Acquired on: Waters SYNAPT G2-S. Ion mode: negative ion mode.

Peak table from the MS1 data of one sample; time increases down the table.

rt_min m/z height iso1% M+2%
2.73 150.916 5.2e2 - -
2.75 267.074 1.1e3 22 -
2.78 292.926 4.9e2 - -
2.81 422.062 5.2e2 - -
2.83 571.130 3.8e3 19 -
2.83 298.943 5.0e2 - -
2.88 271.075 7.4e2 - -
2.88 217.018 6.2e2 - -
2.90 374.087 2.0e3 - -
2.90 258.075 1.8e3 19 -
2.92 462.037 7.1e2 - -
2.92 304.080 6.2e2 - -
2.93 364.101 2.6e3 16 -
2.93 326.062 1.3e3 - -
2.93 394.050 1.3e3 23 -
2.93 296.114 1.2e3 - -
2.93 320.045 8.0e2 - -
2.93 236.093 7.4e2 - -
2.96 537.206 6.5e2 37 -
3.00 663.129 1.4e3 - -
3.01 446.905 6.2e2 - -
3.03 230.997 8.8e2 - -
3.05 240.085 4.2e3 - -
3.05 146.082 3.4e3 - -
3.05 376.060 2.6e3 9 -
3.05 302.056 2.4e3 10 -
3.05 354.078 1.8e3 13 -
3.05 481.177 1.8e3 - -
3.05 444.047 1.8e3 - -
3.05 370.044 1.7e3 16 -
3.05 422.065 1.7e3 14 -
3.05 490.053 1.3e3 - -
3.05 276.062 1.3e3 - -
3.05 330.117 1.1e3 - -
3.05 438.030 9.7e2 - -
3.05 506.019 7.5e2 - -
3.05 512.034 7.3e2 - -
3.05 358.148 6.8e2 - -
3.05 558.040 6.6e2 - -
3.05 278.059 6.4e2 - -
